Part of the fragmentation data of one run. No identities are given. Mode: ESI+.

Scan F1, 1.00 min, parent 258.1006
129.0431=2
156.0203=2
163.8019=2
194.9904=2
197.9985=2
211.2057=2
248.9191=2
258.0973=100

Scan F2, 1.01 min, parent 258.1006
153.2705=26
157.1848=39
171.3429=37
184.2439=22
198.5312=43
241.1389=100

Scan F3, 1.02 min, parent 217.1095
111.1320=19
155.1344=60
173.1118=72
185.1875=4
199.1897=100

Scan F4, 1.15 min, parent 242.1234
81.0579=5
184.1739=10
189.1705=6
195.1951=13
210.2506=20
224.2349=70
225.2664=100

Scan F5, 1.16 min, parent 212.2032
136.1169=100
140.1287=51
152.1719=83
166.1977=22
170.1232=11
179.2162=61
180.2091=14
195.1675=44

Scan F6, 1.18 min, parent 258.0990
91.0228=2
93.0399=2
102.0599=2
153.1462=2
234.1961=2
258.0971=100

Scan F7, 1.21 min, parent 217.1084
69.0972=15
107.1269=5
116.1013=7
128.1025=9
155.0957=100
158.0991=17
171.1277=9
173.1890=55
175.1698=11
176.1185=16
199.2243=73
200.2237=16

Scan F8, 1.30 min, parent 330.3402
92.9640=1
173.0554=1
233.1458=1
279.0954=1
300.7072=1
303.7581=1
330.3380=100

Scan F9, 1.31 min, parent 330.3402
72.0115=8
95.1312=14
119.0555=11
136.9949=9
145.0384=9
175.0013=15
186.1753=16
215.0180=6
229.2451=18
238.0810=11
245.0541=12
247.0945=27
249.0336=24
252.0751=8
252.9618=85
254.1531=38
255.0719=22
263.0240=46
271.1156=21
272.2830=94
312.2845=100

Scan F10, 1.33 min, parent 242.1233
88.2356=7
142.1392=15
207.3236=5
223.3893=33
224.3781=52
225.3149=100

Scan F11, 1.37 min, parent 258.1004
103.0233=2
168.9860=2
218.9830=2
258.0973=100

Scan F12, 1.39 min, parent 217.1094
111.0702=15
155.1133=83
158.0068=8
173.1853=91
199.1552=100

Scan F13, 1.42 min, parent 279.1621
149.0955=39
167.0928=5
179.1918=15
202.9752=10
205.0580=100
221.1188=59
223.1073=5
236.2682=11
261.1169=15
262.2549=8

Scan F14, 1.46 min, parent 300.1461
70.8826=9
81.0142=5
100.1120=4
138.1596=7
169.0514=22
183.1705=11
195.0286=4
198.2496=22
206.8736=6
212.1563=12
215.0346=27
222.1568=9
226.1971=6
240.0810=21
257.2534=7
281.3330=10
282.2901=44
283.3412=100

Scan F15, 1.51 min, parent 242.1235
88.0669=6
142.1433=28
182.0004=4
184.2119=8
214.2528=5
224.2597=100
225.2087=54

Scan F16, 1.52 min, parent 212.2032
86.1133=100
124.0369=20
134.8299=6
138.1228=51
140.1747=11
141.1143=5
142.0827=9
152.1920=25
153.1482=59
180.1670=32
195.1770=69

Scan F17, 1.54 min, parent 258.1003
117.1588=2
122.1656=2
209.8884=2
224.9866=3
251.3071=2
258.0973=100

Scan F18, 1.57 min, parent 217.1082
127.8691=4
155.1519=100
158.0870=4
173.1674=96
199.2143=70

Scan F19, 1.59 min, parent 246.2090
172.1834=10
173.1804=5
228.2908=100
229.1866=15
231.2879=15

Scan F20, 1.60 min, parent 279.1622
108.1285=42
172.1761=37
220.9726=100
262.0986=34

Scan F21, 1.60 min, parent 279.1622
80.9573=4
149.0559=25
166.1762=7
167.1612=16
183.1725=12
203.1901=6
205.0889=100
221.1310=63
261.2305=51
268.0427=6

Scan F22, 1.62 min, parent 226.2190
86.1032=43
111.9232=6
129.0446=14
136.1803=30
147.9889=17
150.1214=100
152.1054=10
183.2011=7
192.2223=24
193.1970=25
209.1375=21

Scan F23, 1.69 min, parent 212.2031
58.0872=5
72.1002=100
123.1276=15
137.0897=10
140.1528=20
152.1780=74
153.1826=14
166.1663=30
179.1469=23
179.8885=20
194.1909=22
195.0929=12

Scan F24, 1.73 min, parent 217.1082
89.0211=5
129.0789=7
147.0774=5
155.1180=45
158.1425=12
173.1301=95
189.0419=12
199.0767=100

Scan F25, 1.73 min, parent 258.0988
90.0382=2
168.9170=2
195.8354=1
233.7696=2
258.0971=100

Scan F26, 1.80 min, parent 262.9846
121.1275=19
122.9936=100
129.0180=38
135.0309=73
180.1034=69
181.0771=66
203.1200=77
220.9853=78
227.1965=43

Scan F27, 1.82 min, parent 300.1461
95.0471=15
137.0902=26
142.1432=55
144.0851=18
151.1895=11
153.0367=34
236.1873=40
242.2510=7
253.2465=8
254.1785=38
255.2938=67
264.2101=100
267.2307=50
283.2867=89

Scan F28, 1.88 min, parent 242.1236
158.1801=10
161.1777=21
182.1491=64
185.0656=33
197.2508=34
223.2103=100

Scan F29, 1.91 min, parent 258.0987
142.1593=4
173.1007=2
184.2157=2
258.0968=100

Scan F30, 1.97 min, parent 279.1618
92.0416=42
97.9592=42
142.0935=46
147.9651=45
168.1345=41
212.9640=41
220.9737=100

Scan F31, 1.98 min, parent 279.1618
129.1165=6
133.1639=5
149.1535=56
153.0092=5
165.1850=6
167.1959=6
205.1212=100
221.0541=16
235.2828=5
261.3180=39
262.2260=5

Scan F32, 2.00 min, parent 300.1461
86.0605=11
116.0680=6
167.0520=9
224.9427=6
265.2620=11
268.3100=54
281.7964=20
283.1084=100

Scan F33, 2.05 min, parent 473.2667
142.1033=12
191.0244=20
195.1334=40
225.1902=25
252.2646=7
267.3317=29
296.9017=33
303.1618=21
330.0936=25
357.1994=13
388.9797=100
391.0528=98
405.1289=29
412.9636=4
414.8739=40
420.3912=27
427.2164=37
429.4595=33
436.8737=6
455.1953=23

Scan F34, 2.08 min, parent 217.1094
111.0440=8
155.0711=29
173.0816=23
199.0962=5
217.1074=100

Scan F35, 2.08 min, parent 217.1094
129.1484=12
130.0602=5
143.0480=10
155.0805=62
157.0174=8
157.9825=6
173.1259=100
176.0226=7
199.1492=69

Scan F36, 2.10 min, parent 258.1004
123.8506=2
125.9028=2
129.0430=2
131.8956=2
180.1289=2
186.0109=2
205.1802=2
206.0101=2
222.2767=2
231.7632=3
258.0969=100

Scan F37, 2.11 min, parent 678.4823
177.1953=5
184.0630=7
286.7448=7
433.3666=5
506.7568=5
529.6494=9
534.3027=6
573.5046=5
597.0326=15
642.4349=7
652.1781=5
655.9790=5
657.0323=10
659.8417=9
661.1116=64
661.7466=100

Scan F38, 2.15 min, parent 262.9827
105.0842=100
160.1814=36
181.0319=29
193.2427=27
203.1242=12
207.0987=9
214.2669=19
217.0053=38
218.8922=19
244.0813=93

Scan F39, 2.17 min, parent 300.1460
109.1275=15
167.2081=12
212.0144=12
222.0529=5
228.2127=16
236.8781=6
260.1670=29
281.0949=8
283.3268=100

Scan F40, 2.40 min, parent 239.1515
89.0976=33
133.0099=100
151.1461=13
177.1033=36
195.1816=11
221.2304=11

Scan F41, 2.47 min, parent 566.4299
322.3788=6
435.4482=19
548.4918=100
549.4680=19

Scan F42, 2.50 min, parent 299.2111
136.0145=5
155.1423=20
184.1997=6
198.1582=100
199.0538=17
256.1200=13
267.2015=7
268.3242=9
281.1653=8
282.2986=4

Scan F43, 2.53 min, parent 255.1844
96.1136=15
124.9624=12
173.0946=16
178.1622=10
187.2351=33
194.0979=21
195.1239=6
219.2484=58
223.2199=45
237.2167=100

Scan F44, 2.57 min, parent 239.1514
133.0865=100
177.1140=14
195.1250=16
239.1499=27

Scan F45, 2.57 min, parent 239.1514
89.0644=29
133.0671=100
177.2032=32
221.2039=9

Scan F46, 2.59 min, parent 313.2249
149.0393=5
169.0947=15
171.1920=37
199.1819=11
201.1138=100
205.1002=9
238.1987=10
239.2195=5
255.2584=13
257.2327=6
268.3327=5
285.3122=8
295.2188=8
296.6964=4

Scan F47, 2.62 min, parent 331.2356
185.0948=100
187.1123=12
199.0931=23
256.2546=13

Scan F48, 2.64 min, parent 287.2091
116.0711=2
155.1186=14
177.0679=3
255.1828=15
287.2090=100

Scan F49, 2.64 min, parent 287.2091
138.1106=5
177.0659=20
197.1425=4
212.8214=6
225.2620=8
226.2513=17
241.2700=6
255.2001=100
269.1377=5

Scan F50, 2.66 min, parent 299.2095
155.1544=17
198.1648=100
210.2561=5
256.2161=11
264.2197=5
267.2182=10
281.2276=9
282.3320=8

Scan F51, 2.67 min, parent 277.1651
98.9211=12
130.1056=25
131.0804=13
133.1790=20
141.1617=5
152.1528=7
203.1490=64
206.1740=39
215.8336=12
217.1970=49
221.2178=31
223.1454=18
231.2680=30
241.2329=38
245.1432=39
259.2416=100

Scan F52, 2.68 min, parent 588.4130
245.2741=7
325.7823=7
370.2573=7
375.3581=8
382.3192=21
383.0782=12
387.2593=17
391.9738=12
418.4429=8
468.9933=16
473.2253=32
490.4268=8
494.1521=9
501.0581=20
507.0946=8
521.0394=20
529.3943=25
538.4601=12
553.5850=16
559.9521=24
567.5834=22
571.1733=100

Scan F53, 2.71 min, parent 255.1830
139.1669=4
156.1383=5
173.0528=79
184.9463=5
187.0396=100
194.2339=20
197.1856=6
198.2326=7
212.2713=5
237.1788=44

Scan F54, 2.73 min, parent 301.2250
155.1295=22
169.2116=13
185.1566=34
199.1856=9
226.2814=12
255.2478=4
269.2557=4
283.2051=100
284.2267=12

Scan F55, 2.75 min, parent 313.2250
169.0457=17
171.1180=33
199.0579=18
201.1228=100
205.1552=5
238.2415=6
239.1445=5
285.1319=6
295.3110=4

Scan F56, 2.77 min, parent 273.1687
109.1334=8
112.9211=13
157.1683=18
167.1811=13
168.0859=10
185.1966=36
201.1608=6
202.2506=10
212.1527=100
214.1033=10
217.2498=15
241.1242=74

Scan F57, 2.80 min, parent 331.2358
185.1163=100
187.2085=9
199.1396=24
256.1772=11

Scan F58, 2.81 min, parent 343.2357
199.1711=17
201.1608=100
282.2751=21

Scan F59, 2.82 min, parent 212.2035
99.9312=15
136.1082=100
138.1017=22
144.9880=7
150.1609=18
151.1104=14
152.0977=15
153.0789=7
154.1902=29
184.0893=6
193.1821=12

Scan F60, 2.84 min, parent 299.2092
155.1106=6
171.1475=8
198.2036=100
199.1646=10
207.0041=4
220.2760=6
239.1673=4
253.2282=6
256.2748=12
263.2208=6
267.2078=18
280.3023=7
281.2585=13

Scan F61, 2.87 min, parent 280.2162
126.0108=7
140.1388=40
150.0909=18
152.0894=33
159.1830=23
167.9949=30
177.1462=25
202.1763=20
206.0984=100
210.1538=53
211.2124=11
219.2647=58
239.0213=48
244.2007=14
247.1242=45
249.1478=97
262.1443=71
263.3103=62

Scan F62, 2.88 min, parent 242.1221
93.0722=1
96.9038=1
155.1920=1
163.8295=1
207.9514=2
242.1216=100

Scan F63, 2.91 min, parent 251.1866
100.9341=30
114.8804=13
117.0765=58
120.0399=8
129.0205=27
135.1133=45
153.0874=6
159.0763=12
162.1358=11
175.2218=100
193.2253=9
209.1757=6
210.0912=5
215.1922=12

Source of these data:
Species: Homo sapiens
Instrument: LTQ Orbitrap Velos
Preparation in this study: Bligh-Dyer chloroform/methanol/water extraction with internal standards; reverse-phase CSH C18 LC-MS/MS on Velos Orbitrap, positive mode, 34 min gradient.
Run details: material: cells; treatment: viral protein NSP13 plasmid; time: 48 h; strain: HEK293T
Project: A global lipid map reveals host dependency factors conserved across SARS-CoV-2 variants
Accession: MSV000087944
